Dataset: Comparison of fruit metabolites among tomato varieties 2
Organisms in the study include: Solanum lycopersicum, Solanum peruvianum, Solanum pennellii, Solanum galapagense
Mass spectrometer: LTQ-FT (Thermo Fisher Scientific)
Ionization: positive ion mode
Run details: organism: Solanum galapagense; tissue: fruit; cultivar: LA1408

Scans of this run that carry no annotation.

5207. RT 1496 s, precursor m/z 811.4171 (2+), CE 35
308.1307 = 2 | 665.8684 = 2 | 666.4688 = 16 | 671.7545 = 2 | 680.3876 = 59 | 681.5321 = 5 | 722.7624 = 13 | 723.5040 = 5 | 728.0144 = 7 | 736.7745 = 100 | 737.4731 = 30 | 788.4941 = 25 | 793.5827 = 11 | 794.5624 = 3 | 802.1187 = 6 | 994.5493 = 3 | 995.4901 = 2 | 1065.4607 = 5 | 1066.5133 = 8 | 1164.5183 = 9 | 1165.5276 = 18 | 1166.5413 = 6 | 1221.4286 = 3 | 1222.5229 = 10 | 1223.5889 = 3 | 1359.7130 = 2

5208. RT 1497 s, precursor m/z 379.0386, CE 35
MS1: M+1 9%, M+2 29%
310.0139 = 34 | 310.9596 = 100

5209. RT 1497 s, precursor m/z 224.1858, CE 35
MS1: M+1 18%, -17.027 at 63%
182.9866 = 6 | 207.0858 = 100 | 208.1434 = 5

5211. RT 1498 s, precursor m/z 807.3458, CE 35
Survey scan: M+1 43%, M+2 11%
448.3540 = 2 | 490.0971 = 2 | 522.2295 = 5 | 595.1449 = 6 | 613.2065 = 57 | 627.1998 = 4 | 645.1223 = 100 | 652.2382 = 5 | 684.1649 = 6 | 739.1859 = 3 | 757.1550 = 21 | 775.1829 = 92 | 789.1283 = 11

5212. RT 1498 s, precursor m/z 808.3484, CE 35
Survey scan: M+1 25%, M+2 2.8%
490.0970 = 3 | 491.1292 = 2 | 522.1759 = 3 | 523.1999 = 3 | 595.2040 = 2 | 596.2364 = 3 | 613.2360 = 16 | 614.1913 = 53 | 628.3697 = 3 | 645.2845 = 14 | 646.1678 = 60 | 653.1960 = 3 | 685.2411 = 5 | 740.3444 = 4 | 758.2634 = 18 | 776.1529 = 100 | 790.1039 = 14

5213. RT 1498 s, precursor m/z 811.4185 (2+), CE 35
666.2226 = 10 | 666.9736 = 4 | 680.2013 = 36 | 680.9351 = 12 | 722.8512 = 11 | 723.5330 = 3 | 728.4859 = 2 | 736.9733 = 100 | 788.5277 = 17 | 793.6295 = 8 | 802.1370 = 2 | 995.4885 = 3 | 1065.3967 = 2 | 1066.4395 = 6 | 1164.6501 = 8 | 1165.5863 = 14 | 1166.5431 = 4 | 1221.4784 = 2 | 1222.5454 = 6

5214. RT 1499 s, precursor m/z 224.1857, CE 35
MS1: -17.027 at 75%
182.9906 = 3 | 197.0802 = 3 | 207.1641 = 100

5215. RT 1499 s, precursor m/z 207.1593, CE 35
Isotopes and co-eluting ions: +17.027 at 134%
101.1104 = 2 | 133.0406 = 51 | 145.1346 = 37 | 151.0895 = 100

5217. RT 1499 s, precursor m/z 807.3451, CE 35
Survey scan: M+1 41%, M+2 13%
460.2873 = 2 | 490.1766 = 3 | 492.1995 = 2 | 522.2020 = 4 | 595.2862 = 5 | 613.1317 = 54 | 627.2604 = 4 | 645.1063 = 100 | 652.2400 = 5 | 684.1432 = 6 | 739.1992 = 4 | 757.1845 = 16 | 775.1658 = 75 | 789.3047 = 10

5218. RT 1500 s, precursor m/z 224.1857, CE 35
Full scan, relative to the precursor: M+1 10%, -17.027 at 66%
183.1367 = 6 | 196.9653 = 3 | 207.0815 = 100

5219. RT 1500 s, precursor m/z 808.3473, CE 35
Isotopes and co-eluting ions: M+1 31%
449.9211 = 3 | 490.2142 = 3 | 491.2176 = 4 | 522.3745 = 4 | 523.4075 = 2 | 596.2156 = 3 | 613.1557 = 12 | 614.1754 = 59 | 627.6338 = 2 | 628.2577 = 5 | 645.1140 = 11 | 646.2149 = 71 | 653.2340 = 5 | 684.1624 = 2 | 685.2544 = 4 | 722.1935 = 2 | 732.1349 = 2 | 740.1995 = 6 | 754.3825 = 2 | 758.2553 = 26 | 776.1785 = 100 | 780.3381 = 3 | 789.5983 = 2 | 790.3010 = 16

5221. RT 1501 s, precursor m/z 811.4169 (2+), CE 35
308.2326 = 3 | 456.2206 = 2 | 666.1961 = 14 | 666.9803 = 4 | 680.2513 = 48 | 680.9468 = 13 | 722.5094 = 6 | 723.1394 = 11 | 728.0340 = 4 | 736.7809 = 100 | 737.4759 = 38 | 788.4988 = 28 | 789.4921 = 2 | 793.2788 = 3 | 793.9898 = 9 | 802.1003 = 5 | 995.5300 = 4 | 1065.4954 = 4 | 1066.4517 = 9 | 1067.5051 = 2 | 1164.4442 = 8 | 1165.5541 = 20 | 1166.5988 = 5 | 1221.6996 = 5 | 1222.6185 = 7

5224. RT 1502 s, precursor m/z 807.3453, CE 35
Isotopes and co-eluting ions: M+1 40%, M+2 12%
490.3190 = 4 | 522.1594 = 4 | 595.3802 = 6 | 613.2666 = 58 | 627.3027 = 3 | 645.2369 = 91 | 652.2027 = 10 | 666.3136 = 4 | 684.1862 = 10 | 721.1674 = 3 | 731.2415 = 4 | 739.2087 = 7 | 757.2656 = 40 | 775.2036 = 100 | 789.1762 = 21

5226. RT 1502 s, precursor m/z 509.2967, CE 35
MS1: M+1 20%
207.0774 = 3 | 225.2791 = 41 | 243.1214 = 50 | 249.0390 = 4 | 261.0889 = 72 | 410.9765 = 4 | 429.0276 = 4 | 437.2247 = 6 | 447.1412 = 10 | 454.9572 = 8 | 464.1115 = 3 | 472.0749 = 2 | 473.0964 = 33 | 490.4583 = 17 | 491.1106 = 100

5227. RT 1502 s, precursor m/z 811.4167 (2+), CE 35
666.5410 = 9 | 680.2312 = 32 | 680.9493 = 9 | 722.8656 = 9 | 723.5710 = 3 | 728.1447 = 6 | 736.9039 = 100 | 737.9606 = 5 | 788.3265 = 15 | 788.9571 = 5 | 793.6988 = 7 | 995.6196 = 3 | 1066.3765 = 6 | 1164.6035 = 6 | 1165.5227 = 14 | 1166.5059 = 5 | 1221.5886 = 3 | 1222.5544 = 6

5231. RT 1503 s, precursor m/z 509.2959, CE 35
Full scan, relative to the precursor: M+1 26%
225.2364 = 38 | 231.0485 = 4 | 241.8802 = 2 | 243.0491 = 56 | 261.1560 = 67 | 332.9948 = 3 | 393.0944 = 4 | 411.2926 = 4 | 419.0123 = 3 | 428.9151 = 5 | 437.0939 = 7 | 447.0341 = 25 | 449.1416 = 3 | 454.8826 = 7 | 473.0297 = 27 | 481.2171 = 5 | 490.8993 = 100 | 491.5177 = 2 | 492.5533 = 2

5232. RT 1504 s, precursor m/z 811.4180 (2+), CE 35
308.2549 = 4 | 439.2370 = 2 | 666.3629 = 16 | 680.2877 = 51 | 681.0926 = 13 | 722.9973 = 15 | 723.9654 = 2 | 728.1148 = 4 | 729.0317 = 3 | 736.7394 = 100 | 737.5455 = 39 | 780.8080 = 2 | 788.5242 = 30 | 789.3440 = 3 | 793.7275 = 11 | 801.8993 = 2 | 994.3213 = 3 | 995.3940 = 3 | 1065.5038 = 4 | 1066.4727 = 8 | 1067.4685 = 3 | 1164.4976 = 8 | 1165.4719 = 15 | 1166.4163 = 7 | 1221.4358 = 2 | 1222.5126 = 9 | 1223.5143 = 4 | 1359.4757 = 2

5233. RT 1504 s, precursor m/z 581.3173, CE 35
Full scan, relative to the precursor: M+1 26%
297.1475 = 11 | 315.1907 = 5 | 333.2379 = 13 | 367.3818 = 8 | 368.3439 = 18 | 369.2866 = 3 | 373.2773 = 2 | 395.8950 = 2 | 406.4595 = 3 | 418.2717 = 3 | 472.9899 = 2 | 501.1817 = 21 | 509.2874 = 5 | 527.1212 = 18 | 536.6860 = 5 | 540.6505 = 4 | 544.7424 = 24 | 545.3958 = 12 | 548.3747 = 6 | 551.9223 = 6 | 558.5703 = 6 | 563.0179 = 100 | 563.8633 = 5 | 568.6248 = 5 | 571.9128 = 4

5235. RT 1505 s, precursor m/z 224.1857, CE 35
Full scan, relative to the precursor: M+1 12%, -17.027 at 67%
183.1475 = 2 | 207.1102 = 100 | 208.1372 = 6

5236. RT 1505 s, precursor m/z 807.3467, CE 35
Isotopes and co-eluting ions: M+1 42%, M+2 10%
608.3372 = 2 | 613.1902 = 22 | 634.1953 = 5 | 636.3124 = 3 | 645.0892 = 23 | 652.2701 = 11 | 666.3139 = 8 | 684.2457 = 10 | 695.1846 = 6 | 721.2928 = 6 | 731.2087 = 8 | 739.1426 = 10 | 753.2076 = 3 | 757.2114 = 71 | 771.2416 = 4 | 775.1536 = 100 | 789.1422 = 51

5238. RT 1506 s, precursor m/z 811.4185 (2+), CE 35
666.2385 = 10 | 667.0082 = 4 | 680.2023 = 32 | 680.9553 = 15 | 722.8383 = 10 | 723.4702 = 3 | 728.0994 = 5 | 736.9310 = 100 | 737.8766 = 5 | 788.4877 = 16 | 793.6630 = 11 | 794.4656 = 2 | 802.1551 = 5 | 994.3476 = 3 | 995.5181 = 3 | 1065.3809 = 3 | 1066.5519 = 7 | 1067.5171 = 2 | 1164.5929 = 8 | 1165.4962 = 15 | 1166.4495 = 3 | 1222.4998 = 6

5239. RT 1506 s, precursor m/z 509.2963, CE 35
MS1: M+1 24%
225.2460 = 52 | 243.1401 = 63 | 261.1168 = 65 | 347.2148 = 3 | 351.3099 = 3 | 393.2441 = 3 | 407.6740 = 4 | 411.2363 = 7 | 411.8745 = 2 | 417.1785 = 3 | 418.8832 = 3 | 427.6820 = 3 | 446.9452 = 15 | 454.9561 = 5 | 465.0912 = 2 | 472.3885 = 4 | 473.1490 = 18 | 490.9703 = 100

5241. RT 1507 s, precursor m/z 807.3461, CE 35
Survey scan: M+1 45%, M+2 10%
608.2144 = 3 | 612.6983 = 3 | 613.3516 = 21 | 634.0951 = 6 | 636.1514 = 2 | 645.1766 = 28 | 652.2708 = 14 | 666.2303 = 8 | 684.1478 = 10 | 695.2890 = 4 | 721.2526 = 6 | 731.2047 = 7 | 739.2415 = 7 | 753.2544 = 3 | 757.1606 = 72 | 771.2164 = 4 | 775.1684 = 100 | 789.2234 = 54

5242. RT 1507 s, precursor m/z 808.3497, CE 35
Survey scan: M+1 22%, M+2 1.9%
609.3721 = 2 | 613.2404 = 7 | 614.2919 = 25 | 635.3369 = 4 | 637.1841 = 2 | 645.3748 = 8 | 646.2187 = 27 | 652.1918 = 3 | 653.1976 = 10 | 667.2640 = 7 | 684.3151 = 4 | 685.2597 = 12 | 696.3093 = 4 | 722.1787 = 7 | 732.1845 = 7 | 740.1448 = 12 | 754.2416 = 3 | 758.1235 = 90 | 762.3172 = 2 | 772.3073 = 5 | 775.3586 = 16 | 776.1838 = 100 | 780.3736 = 2 | 790.1215 = 60

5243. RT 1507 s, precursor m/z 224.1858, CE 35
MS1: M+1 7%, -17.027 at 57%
183.0425 = 4 | 207.1270 = 100 | 208.2026 = 3

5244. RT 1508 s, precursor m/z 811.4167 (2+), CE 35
308.1163 = 3 | 456.1918 = 3 | 666.2003 = 13 | 667.0272 = 4 | 671.6523 = 2 | 680.2434 = 49 | 680.9596 = 12 | 722.8400 = 12 | 723.5316 = 4 | 727.7921 = 4 | 736.7311 = 100 | 737.4741 = 25 | 788.5171 = 24 | 793.2556 = 3 | 794.0005 = 9 | 802.1962 = 3 | 994.1875 = 3 | 995.4263 = 5 | 1065.4043 = 5 | 1066.4121 = 10 | 1067.3513 = 3 | 1164.4971 = 8 | 1165.4702 = 15 | 1166.5333 = 6 | 1221.5800 = 4 | 1222.5178 = 8 | 1223.5355 = 3

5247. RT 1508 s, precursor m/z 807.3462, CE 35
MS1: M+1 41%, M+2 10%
490.2010 = 2 | 522.2104 = 2 | 592.2032 = 2 | 613.2166 = 40 | 634.1224 = 6 | 645.1823 = 43 | 652.1859 = 11 | 666.1462 = 5 | 684.1700 = 11 | 695.1959 = 3 | 721.1996 = 6 | 731.2813 = 5 | 739.2100 = 10 | 753.1851 = 2 | 757.1949 = 66 | 761.2475 = 2 | 771.2299 = 4 | 775.1351 = 100 | 789.1970 = 47

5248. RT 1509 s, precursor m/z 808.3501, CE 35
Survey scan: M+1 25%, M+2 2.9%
613.3848 = 13 | 614.2094 = 32 | 635.2991 = 5 | 645.3245 = 14 | 646.2731 = 38 | 652.2630 = 3 | 653.2739 = 10 | 666.4617 = 2 | 667.3337 = 6 | 684.3056 = 5 | 685.1887 = 13 | 696.2280 = 4 | 722.1756 = 6 | 732.3050 = 7 | 739.6807 = 3 | 740.3709 = 9 | 754.0015 = 3 | 757.1479 = 7 | 758.2572 = 63 | 772.3012 = 4 | 775.1746 = 7 | 776.2073 = 100 | 789.4332 = 5 | 790.1620 = 52

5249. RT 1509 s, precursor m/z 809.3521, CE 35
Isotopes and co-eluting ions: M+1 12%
613.5005 = 7 | 614.2521 = 18 | 615.2216 = 25 | 636.1989 = 3 | 645.1639 = 5 | 646.2333 = 25 | 647.1573 = 37 | 652.5815 = 2 | 653.4131 = 6 | 654.1683 = 8 | 667.1920 = 5 | 668.3040 = 4 | 685.1402 = 7 | 686.1553 = 10 | 696.2869 = 2 | 697.2901 = 4 | 722.2728 = 2 | 723.2834 = 5 | 733.2036 = 6 | 735.2681 = 2 | 740.0963 = 6 | 741.1729 = 11 | 755.1384 = 2 | 757.3345 = 5 | 758.4066 = 35 | 759.3074 = 51 | 776.1068 = 41 | 777.1760 = 100 | 780.3975 = 3 | 781.5336 = 2 | 790.1328 = 16 | 791.2510 = 41

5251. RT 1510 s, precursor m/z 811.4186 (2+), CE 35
308.2390 = 2 | 666.2458 = 10 | 667.0357 = 4 | 680.3991 = 49 | 681.4442 = 2 | 722.8541 = 10 | 723.6475 = 3 | 727.7780 = 3 | 728.5711 = 4 | 736.9546 = 100 | 738.0093 = 4 | 788.5149 = 12 | 793.2170 = 3 | 793.9855 = 7 | 801.9370 = 3 | 1065.4873 = 3 | 1066.4569 = 6 | 1164.4956 = 8 | 1165.5350 = 14 | 1166.5083 = 4 | 1221.6910 = 3 | 1222.5541 = 6

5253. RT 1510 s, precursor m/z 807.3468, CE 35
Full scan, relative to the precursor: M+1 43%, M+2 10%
448.1695 = 2 | 490.1152 = 2 | 522.2035 = 3 | 613.1375 = 55 | 634.2361 = 3 | 645.1141 = 64 | 652.2435 = 10 | 666.1382 = 5 | 684.2047 = 10 | 695.1995 = 2 | 721.1928 = 3 | 731.1886 = 4 | 739.1796 = 11 | 757.2227 = 52 | 771.2856 = 3 | 775.1722 = 100 | 789.1077 = 40

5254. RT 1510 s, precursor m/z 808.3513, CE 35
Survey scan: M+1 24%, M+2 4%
491.3163 = 2 | 493.1596 = 2 | 596.2429 = 3 | 613.1712 = 11 | 614.2776 = 45 | 635.2725 = 2 | 645.3052 = 15 | 646.2332 = 45 | 652.2228 = 3 | 653.2359 = 6 | 667.1994 = 5 | 685.0692 = 10 | 696.2735 = 3 | 722.3099 = 3 | 732.2802 = 3 | 740.1255 = 9 | 754.2261 = 3 | 757.7362 = 15 | 758.3743 = 36 | 776.1667 = 100 | 790.1301 = 31

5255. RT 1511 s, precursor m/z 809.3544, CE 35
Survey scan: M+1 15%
492.2953 = 2 | 522.2797 = 3 | 613.2498 = 11 | 614.2531 = 22 | 615.2104 = 43 | 636.3615 = 4 | 638.4073 = 2 | 645.0116 = 10 | 646.2973 = 23 | 647.2327 = 50 | 653.3176 = 3 | 654.3128 = 11 | 668.3436 = 2 | 680.3210 = 4 | 685.2923 = 5 | 686.2117 = 7 | 697.1033 = 4 | 723.1558 = 9 | 732.6772 = 3 | 733.4589 = 3 | 741.1137 = 11 | 745.2668 = 2 | 759.1088 = 53 | 773.1553 = 3 | 775.3395 = 3 | 776.1561 = 7 | 777.1987 = 100 | 780.4405 = 9 | 781.4176 = 4 | 790.6505 = 10 | 791.3043 = 38

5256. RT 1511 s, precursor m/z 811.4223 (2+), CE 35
308.1115 = 3 | 456.3126 = 2 | 666.2180 = 12 | 667.0734 = 4 | 671.8933 = 3 | 680.2318 = 41 | 680.9583 = 15 | 722.7818 = 10 | 723.5003 = 4 | 728.1524 = 5 | 736.7710 = 100 | 737.4819 = 30 | 788.5319 = 24 | 793.2993 = 7 | 794.1603 = 7 | 802.0595 = 6 | 995.4460 = 3 | 1065.4346 = 4 | 1066.4043 = 5 | 1067.4495 = 2 | 1164.4735 = 8 | 1165.4648 = 21 | 1166.4639 = 6 | 1221.5044 = 3 | 1222.4984 = 9 | 1223.4794 = 3

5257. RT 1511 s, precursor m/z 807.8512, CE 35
448.2392 = 2 | 490.2253 = 3 | 492.2101 = 2 | 522.2424 = 4 | 595.2244 = 2 | 613.1456 = 64 | 634.2850 = 2 | 645.2264 = 90 | 652.2546 = 7 | 666.2525 = 3 | 684.2941 = 8 | 721.2638 = 3 | 731.2629 = 5 | 739.2760 = 9 | 757.1861 = 44 | 771.2212 = 3 | 775.1147 = 100 | 789.2951 = 35

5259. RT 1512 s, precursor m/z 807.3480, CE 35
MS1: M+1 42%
448.2418 = 3 | 490.2146 = 4 | 492.2062 = 3 | 522.1292 = 7 | 595.2245 = 3 | 613.1901 = 77 | 634.2520 = 4 | 645.0967 = 88 | 652.1426 = 10 | 666.1409 = 4 | 684.1944 = 11 | 695.2458 = 2 | 721.2656 = 3 | 731.2360 = 3 | 739.2178 = 6 | 753.1898 = 3 | 757.1644 = 45 | 771.2328 = 3 | 775.2229 = 100 | 789.1179 = 36

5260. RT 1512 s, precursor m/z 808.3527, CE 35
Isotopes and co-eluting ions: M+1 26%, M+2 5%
491.0889 = 3 | 522.1301 = 2 | 523.2761 = 5 | 596.4037 = 2 | 613.1567 = 16 | 614.2310 = 59 | 635.2570 = 3 | 645.0842 = 16 | 646.1114 = 76 | 652.2823 = 2 | 653.1665 = 8 | 667.2453 = 3 | 684.1140 = 3 | 685.1751 = 11 | 696.1857 = 3 | 722.2896 = 5 | 732.3017 = 3 | 740.1205 = 6 | 758.1042 = 57 | 772.2932 = 4 | 775.4675 = 9 | 776.2873 = 100 | 790.1738 = 31

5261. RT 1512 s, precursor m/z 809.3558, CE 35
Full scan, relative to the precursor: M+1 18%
379.3174 = 3 | 492.1440 = 5 | 493.1552 = 2 | 494.3396 = 3 | 524.1741 = 5 | 597.3564 = 3 | 613.1834 = 16 | 614.2028 = 26 | 615.2713 = 64 | 645.0933 = 10 | 646.2816 = 37 | 647.1354 = 74 | 653.1805 = 5 | 654.1678 = 8 | 667.3110 = 3 | 668.2195 = 4 | 679.9627 = 2 | 685.1122 = 6 | 686.1760 = 13 | 697.4674 = 5 | 715.0762 = 2 | 722.2867 = 2 | 733.1937 = 5 | 740.0583 = 3 | 741.3372 = 6 | 757.4189 = 4 | 758.2682 = 14 | 759.2392 = 49 | 773.1953 = 2 | 775.6032 = 5 | 776.4753 = 46 | 777.3456 = 100 | 780.3802 = 14 | 781.3727 = 2 | 790.1650 = 11 | 791.2142 = 40

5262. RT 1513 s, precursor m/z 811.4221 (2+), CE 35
308.2451 = 2 | 439.1727 = 2 | 666.2139 = 12 | 666.9764 = 5 | 680.1987 = 41 | 680.9446 = 16 | 722.8313 = 8 | 723.6295 = 4 | 728.3209 = 4 | 736.8978 = 100 | 737.9594 = 4 | 788.2305 = 15 | 788.9367 = 7 | 793.6844 = 5 | 802.1208 = 6 | 994.4489 = 2 | 995.4568 = 2 | 1065.4548 = 3 | 1066.3635 = 7 | 1067.5525 = 2 | 1164.3970 = 5 | 1165.4823 = 14 | 1166.5985 = 5 | 1221.4045 = 2 | 1222.4423 = 6 | 1223.5540 = 2

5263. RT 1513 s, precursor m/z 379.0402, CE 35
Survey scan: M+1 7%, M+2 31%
310.0007 = 29 | 310.9732 = 100
